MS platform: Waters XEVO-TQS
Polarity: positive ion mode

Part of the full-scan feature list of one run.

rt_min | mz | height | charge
8.00 | 166.642 | 7.3e7 | -
8.00 | 126.372 | 6.4e7 | -
8.00 | 97.753 | 5.9e7 | -
8.00 | 98.138 | 5.9e7 | -
8.00 | 97.689 | 5.2e7 | -
8.00 | 166.514 | 5.1e7 | -
8.00 | 255.374 | 5.0e7 | -
8.00 | 97.625 | 4.9e7 | -
8.00 | 81.619 | 4.3e7 | -
8.00 | 81.683 | 4.2e7 | -
8.00 | 98.266 | 4.0e7 | -
8.00 | 81.299 | 3.8e7 | -
8.00 | 759.595 | 3.7e7 | -
8.00 | 686.371 | 3.2e7 | -
8.02 | 255.886 | 1.3e8 | -
8.02 | 256.014 | 1.3e8 | -
8.02 | 255.822 | 1.3e8 | -
8.02 | 126.308 | 1.3e8 | -
8.02 | 255.758 | 1.2e8 | -
8.02 | 255.694 | 1.2e8 | -
8.02 | 255.630 | 1.2e8 | -
8.02 | 256.078 | 1.2e8 | -
8.02 | 256.142 | 1.1e8 | -
8.02 | 255.502 | 9.8e7 | -
8.02 | 214.914 | 8.9e7 | -
8.02 | 255.438 | 8.2e7 | -
8.02 | 166.962 | 7.9e7 | -
8.02 | 166.898 | 7.8e7 | -
8.02 | 166.706 | 7.7e7 | -
8.02 | 166.834 | 7.7e7 | -
8.02 | 167.218 | 7.3e7 | -
8.02 | 166.770 | 7.2e7 | -
8.02 | 97.817 | 5.9e7 | -
8.02 | 98.202 | 5.7e7 | -
8.02 | 167.282 | 5.6e7 | -
8.02 | 167.346 | 3.8e7 | -
8.02 | 81.235 | 3.6e7 | -
8.02 | 81.363 | 3.6e7 | -
8.02 | 344.742 | 3.5e7 | -
8.02 | 245.899 | 3.3e7 | -
8.03 | 255.950 | 1.2e8 | -
8.03 | 214.850 | 8.8e7 | -
8.03 | 167.090 | 8.6e7 | -
8.03 | 214.786 | 8.5e7 | -
8.03 | 167.154 | 8.1e7 | -
8.03 | 215.042 | 8.0e7 | -
8.03 | 167.026 | 7.9e7 | -
8.03 | 214.594 | 7.5e7 | -
8.03 | 166.578 | 6.3e7 | -
8.03 | 256.270 | 5.8e7 | -
8.03 | 98.074 | 5.7e7 | -
8.03 | 81.427 | 3.5e7 | -
8.03 | 81.107 | 3.1e7 | -
8.05 | 215.234 | 4.7e7 | -
8.05 | 97.561 | 4.4e7 | -
8.05 | 214.402 | 4.3e7 | -
8.05 | 759.403 | 3.2e7 | -
8.07 | 256.206 | 8.5e7 | -
8.07 | 81.747 | 3.7e7 | -
8.15 | 81.491 | 3.7e7 | -
8.15 | 408.885 | 3.4e7 | -
8.42 | 487.685 | 2.8e7 | -
8.45 | 832.754 | 2.8e7 | -
8.51 | 760.235 | 2.9e7 | -
8.55 | 612.313 | 2.9e7 | -
8.55 | 536.077 | 2.9e7 | -
8.57 | 833.074 | 2.9e7 | -
8.57 | 686.435 | 2.6e7 | -
8.59 | 240.266 | 3.1e7 | -
8.62 | 694.564 | 3.2e7 | -
8.72 | 736.809 | 2.8e7 | -
8.74 | 832.626 | 2.8e7 | -
8.78 | 692.323 | 3.7e7 | -
8.78 | 536.141 | 2.7e7 | -
8.80 | 832.754 | 3.0e7 | -
8.80 | 536.013 | 2.9e7 | -
8.81 | 832.306 | 2.9e7 | -
8.87 | 686.435 | 2.7e7 | -
8.91 | 832.818 | 2.7e7 | -
8.93 | 832.626 | 2.9e7 | -
8.93 | 831.602 | 2.9e7 | -
8.95 | 694.628 | 3.0e7 | -
8.97 | 694.692 | 2.8e7 | -
9.01 | 409.461 | 3.0e7 | -
9.02 | 715.750 | 2.8e7 | -
9.02 | 240.202 | 2.7e7 | -
9.02 | 736.617 | 2.6e7 | -
9.08 | 240.138 | 2.8e7 | -
9.10 | 832.754 | 3.0e7 | -
9.10 | 686.435 | 2.8e7 | -
9.14 | 715.814 | 2.8e7 | -
9.14 | 240.330 | 2.7e7 | -
9.14 | 715.942 | 2.6e7 | -
9.16 | 832.242 | 2.9e7 | -
9.21 | 832.882 | 2.9e7 | -
9.21 | 833.074 | 2.7e7 | -
9.23 | 715.750 | 2.7e7 | -
9.23 | 240.074 | 2.7e7 | -
9.23 | 459.775 | 2.7e7 | -
9.25 | 832.562 | 2.8e7 | -
9.27 | 832.626 | 2.7e7 | -
9.35 | 515.850 | 2.8e7 | -
9.37 | 408.693 | 2.9e7 | -
9.39 | 240.202 | 2.9e7 | -
9.39 | 536.013 | 2.7e7 | -
9.46 | 760.235 | 2.9e7 | -
9.48 | 832.690 | 2.9e7 | -
9.48 | 833.010 | 2.9e7 | -
9.50 | 240.138 | 2.8e7 | -
9.50 | 715.878 | 2.8e7 | -
9.52 | 609.433 | 3.2e7 | -
9.56 | 715.622 | 2.7e7 | -
9.56 | 535.757 | 2.7e7 | -
9.58 | 536.141 | 2.7e7 | -
9.61 | 692.323 | 3.6e7 | -
9.61 | 832.306 | 2.7e7 | -
9.61 | 515.850 | 2.7e7 | -
9.63 | 715.686 | 2.9e7 | -
9.63 | 694.692 | 2.7e7 | -
9.65 | 832.498 | 3.2e7 | -
9.65 | 240.330 | 2.7e7 | -
9.67 | 240.010 | 2.7e7 | -
9.69 | 173.364 | 3.4e7 | -
9.73 | 173.172 | 4.3e7 | -
9.73 | 173.236 | 4.0e7 | -
9.73 | 173.044 | 3.8e7 | -
9.73 | 172.852 | 3.7e7 | -
9.73 | 172.788 | 3.7e7 | -
9.73 | 172.724 | 3.1e7 | -
9.73 | 737.257 | 2.9e7 | -
9.73 | 736.617 | 2.7e7 | -
9.75 | 172.980 | 3.7e7 | -
9.75 | 172.916 | 3.5e7 | -
9.75 | 173.300 | 3.5e7 | -
9.75 | 535.757 | 2.5e7 | -
9.77 | 173.108 | 3.9e7 | -
9.77 | 239.946 | 2.6e7 | -
